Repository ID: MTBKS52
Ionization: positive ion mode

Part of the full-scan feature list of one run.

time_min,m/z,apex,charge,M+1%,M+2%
17.35,906.798,3.9e1,-,-,-
17.35,478.413,2.6e1,-,-,-
17.35,378.326,1.6e1,-,-,-
17.36,680.658,7.4e1,-,-,-
17.36,496.474,6.6e1,-,-,-
17.36,601.527,6.0e1,-,-,-
17.36,721.573,4.5e1,-,-,-
17.36,511.485,3.7e1,-,-,-
17.36,611.492,2.4e1,-,-,-
17.36,542.453,2.2e1,-,-,-
17.37,657.597,6.4e1,-,-,-
17.37,615.543,6.4e1,-,-,-
17.37,498.495,5.4e1,-,-,-
17.37,763.500,5.0e1,-,-,-
17.37,744.721,4.2e1,-,-,-
17.37,544.474,3.9e1,-,-,-
17.37,393.292,3.4e1,-,-,-
17.37,157.083,2.4e1,-,-,-
17.38,599.510,5.2e1,-,-,-
17.38,569.567,5.2e1,-,-,-
17.38,683.607,5.0e1,-,-,-
17.38,653.673,5.0e1,-,-,-
17.38,709.497,2.5e1,-,-,-
17.38,466.432,2.5e1,-,-,-
17.38,470.456,2.3e1,-,-,-
17.38,489.389,2.1e1,-,-,-
17.38,812.747,1.9e1,-,-,-
17.38,462.843,1.5e1,-,-,-
17.39,572.508,5.8e1,-,-,-
17.39,685.618,5.5e1,-,-,-
17.39,555.557,4.7e1,-,-,-
17.39,701.661,4.3e1,-,-,-
17.39,712.651,3.7e1,-,-,-
17.39,454.426,2.2e1,-,-,-
17.39,477.404,1.8e1,-,-,-
17.39,102.126,1.8e1,-,-,-
17.39,485.478,1.7e1,-,-,-
17.39,457.332,1.7e1,-,-,-
17.39,714.659,6.0e1,-,-,-
17.39,763.512,5.7e1,-,-,-
17.39,687.652,4.5e1,-,-,-
17.39,186.142,2.1e1,-,-,-
17.39,102.086,1.9e1,-,-,-
17.40,702.852,6.6e1,-,-,-
17.40,523.494,5.5e1,-,-,-
17.40,129.986,4.4e1,-,-,-
17.40,146.978,3.5e1,-,-,-
17.40,666.817,3.4e1,-,-,-
17.40,945.830,1.9e1,-,-,-
17.41,508.466,7.0e1,-,-,-
17.41,532.461,6.1e1,-,-,-
17.41,533.470,5.4e1,-,-,-
17.41,521.470,4.5e1,-,-,-
17.41,557.456,3.1e1,-,-,-
17.41,440.416,1.8e1,-,-,-
17.42,551.511,6.8e1,-,-,-
17.42,698.646,5.4e1,-,-,-
17.42,496.479,4.8e1,-,-,-
17.42,341.260,2.3e1,-,-,-
17.43,535.488,5.6e1,-,-,-
17.43,469.916,5.4e1,-,-,-
17.43,684.631,5.4e1,-,-,-
17.43,544.466,3.6e1,-,-,-
17.44,671.609,6.1e1,-,-,-
17.44,655.579,5.7e1,-,-,-
17.44,720.693,5.4e1,-,-,-
17.44,732.728,4.1e1,-,-,-
17.44,710.637,3.9e1,-,-,-
17.44,625.531,3.6e1,-,-,-
17.44,357.259,1.9e1,-,-,-
17.45,637.627,7.2e1,-,-,-
17.45,597.596,6.8e1,-,-,-
17.45,670.600,6.8e1,-,-,-
17.45,537.500,6.7e1,-,-,-
17.45,539.521,5.8e1,-,-,-
17.45,422.335,5.1e1,-,-,-
17.45,707.605,3.2e1,-,-,-
17.45,773.753,2.8e1,-,-,-
17.45,464.407,2.4e1,-,-,-
17.45,828.768,1.7e1,-,-,-
17.45,575.521,7.1e1,-,-,-
17.45,601.529,6.1e1,-,-,-
17.45,586.513,5.5e1,-,-,-
17.45,494.455,4.5e1,-,-,-
17.45,870.760,3.3e1,-,-,-
17.45,575.393,2.8e1,-,-,-
17.45,481.443,2.6e1,-,-,-
17.45,468.438,2.6e1,-,-,-
17.46,668.616,6.8e1,-,-,-
17.46,714.673,5.2e1,-,-,-
17.46,484.470,4.0e1,-,-,-
17.46,493.437,3.4e1,-,-,-
17.46,583.458,2.5e1,-,-,-
17.46,945.810,2.0e1,-,-,-
17.46,750.490,1.8e1,-,-,-
17.46,401.277,1.5e1,-,-,-
17.47,651.641,6.8e1,-,-,-
17.47,612.614,5.5e1,-,-,-
17.47,525.503,5.3e1,-,-,-
17.47,571.480,4.1e1,-,-,-
